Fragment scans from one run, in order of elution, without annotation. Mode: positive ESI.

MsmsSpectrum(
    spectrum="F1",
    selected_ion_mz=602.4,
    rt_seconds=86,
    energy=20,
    ions={602.4: 100}
)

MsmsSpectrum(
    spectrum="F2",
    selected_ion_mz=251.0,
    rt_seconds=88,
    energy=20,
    ions={224.0: 100, 242.0: 59, 251.0: 48, 197.0: 47}
)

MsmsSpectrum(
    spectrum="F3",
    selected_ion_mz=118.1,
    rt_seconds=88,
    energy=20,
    ions={72.1: 100}
)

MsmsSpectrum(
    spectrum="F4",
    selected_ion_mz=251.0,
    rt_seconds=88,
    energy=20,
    ions={224.0: 100, 242.0: 68, 197.0: 49}
)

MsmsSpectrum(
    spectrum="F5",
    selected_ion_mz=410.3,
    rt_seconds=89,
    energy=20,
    ions={393.2: 100, 155.0: 85, 394.2: 21, 71.1: 21}
)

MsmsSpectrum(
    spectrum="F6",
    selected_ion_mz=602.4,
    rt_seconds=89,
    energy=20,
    ions={602.4: 100}
)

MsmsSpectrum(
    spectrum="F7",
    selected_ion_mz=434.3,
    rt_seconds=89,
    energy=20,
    ions={119.1: 100, 135.1: 75, 155.0: 71, 263.2: 48, 415.2: 40, 419.3: 33}
)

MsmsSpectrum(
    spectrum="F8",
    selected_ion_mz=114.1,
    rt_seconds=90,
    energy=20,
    ions={70.1: 100, 114.1: 92}
)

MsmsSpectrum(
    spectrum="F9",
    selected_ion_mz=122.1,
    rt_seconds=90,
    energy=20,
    ions={122.1: 100}
)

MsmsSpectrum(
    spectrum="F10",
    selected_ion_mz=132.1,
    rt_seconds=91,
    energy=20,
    ions={86.1: 100, 89.1: 37}
)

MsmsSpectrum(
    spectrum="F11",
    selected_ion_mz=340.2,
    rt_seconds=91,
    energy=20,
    ions={126.0: 100}
)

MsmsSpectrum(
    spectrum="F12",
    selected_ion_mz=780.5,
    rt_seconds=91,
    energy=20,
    ions={682.6: 100, 683.6: 59, 520.5: 58}
)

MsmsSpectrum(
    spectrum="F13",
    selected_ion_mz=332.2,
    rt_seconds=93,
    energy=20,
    ions={91.1: 100}
)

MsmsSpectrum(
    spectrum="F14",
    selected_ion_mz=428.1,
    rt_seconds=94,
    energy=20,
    ions={206.1: 100, 223.1: 47}
)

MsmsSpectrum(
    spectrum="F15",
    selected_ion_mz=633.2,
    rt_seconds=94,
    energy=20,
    ions={223.1: 100, 206.1: 50, 428.1: 14, 411.1: 12}
)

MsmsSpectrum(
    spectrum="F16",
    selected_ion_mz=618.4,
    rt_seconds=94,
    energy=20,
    ions={618.4: 100}
)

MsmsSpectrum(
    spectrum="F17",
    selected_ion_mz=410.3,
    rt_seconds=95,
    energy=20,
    ions={393.2: 100, 155.0: 78}
)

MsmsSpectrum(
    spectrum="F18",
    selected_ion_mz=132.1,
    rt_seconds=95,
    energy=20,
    ions={86.1: 100}
)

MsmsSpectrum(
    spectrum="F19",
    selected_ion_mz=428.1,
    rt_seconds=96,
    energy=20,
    ions={206.1: 100, 223.1: 53, 207.1: 8, 224.1: 4, 225.1: 3}
)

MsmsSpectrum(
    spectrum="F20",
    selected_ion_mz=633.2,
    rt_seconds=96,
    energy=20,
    ions={223.1: 100, 206.1: 51, 428.1: 15, 411.1: 10, 224.1: 7, 207.1: 4, 429.1: 3}
)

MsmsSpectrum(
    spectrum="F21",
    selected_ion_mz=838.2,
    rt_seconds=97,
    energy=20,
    ions={223.1: 100, 428.1: 83, 206.1: 21, 411.1: 20, 429.1: 17, 633.2: 12, 224.1: 10, 430.1: 9, 634.2: 5, 225.1: 5}
)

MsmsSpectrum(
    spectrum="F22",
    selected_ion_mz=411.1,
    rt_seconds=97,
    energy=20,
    ions={393.2: 100, 155.0: 97}
)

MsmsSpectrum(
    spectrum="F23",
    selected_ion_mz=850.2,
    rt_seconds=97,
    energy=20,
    ions={223.1: 100, 428.1: 56, 440.1: 33}
)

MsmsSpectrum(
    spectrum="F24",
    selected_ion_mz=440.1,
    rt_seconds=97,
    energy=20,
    ions={206.1: 100}
)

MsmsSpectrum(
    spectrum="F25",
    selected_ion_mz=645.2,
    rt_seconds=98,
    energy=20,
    ions={223.1: 100}
)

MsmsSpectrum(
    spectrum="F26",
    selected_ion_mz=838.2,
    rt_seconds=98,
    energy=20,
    ions={428.1: 100, 223.1: 98, 206.1: 19, 411.1: 19, 633.2: 18, 429.1: 16, 430.1: 9, 224.1: 9, 225.1: 5, 634.2: 4, 616.1: 4, 635.2: 3, 412.1: 3}
)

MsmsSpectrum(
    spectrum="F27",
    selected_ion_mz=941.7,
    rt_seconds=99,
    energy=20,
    ions={428.1: 100, 223.1: 94, 633.2: 62, 206.1: 25, 634.2: 20, 411.1: 19, 429.1: 16, 838.2: 16}
)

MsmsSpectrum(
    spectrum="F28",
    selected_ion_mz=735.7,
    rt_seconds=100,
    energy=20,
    ions={223.1: 100, 428.1: 89, 206.1: 74}
)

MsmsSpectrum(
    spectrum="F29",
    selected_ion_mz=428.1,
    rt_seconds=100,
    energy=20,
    ions={206.1: 100, 223.1: 56, 207.1: 8, 224.1: 5, 208.1: 4}
)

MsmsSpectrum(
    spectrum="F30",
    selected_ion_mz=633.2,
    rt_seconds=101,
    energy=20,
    ions={223.1: 100, 206.1: 52, 428.1: 18, 411.1: 11, 224.1: 7, 207.1: 6, 429.1: 4, 225.1: 3, 208.0: 2}
)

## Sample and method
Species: Homo sapiens
Acquired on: Bruker Impact II QqTOF
Preparation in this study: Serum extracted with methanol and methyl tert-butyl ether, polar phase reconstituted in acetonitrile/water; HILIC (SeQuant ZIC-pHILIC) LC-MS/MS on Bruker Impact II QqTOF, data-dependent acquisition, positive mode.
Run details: clinical group: compensated NAFLD-related cirrhosis; material: serum; method: HILIC; SeQuant ZIC-pHILIC Column; Bruker Impact II QqTOF; chromatography: HILIC; SeQuant ZIC-pHILIC Column
Data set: Cirrhosis-related metabolomics study
Accession: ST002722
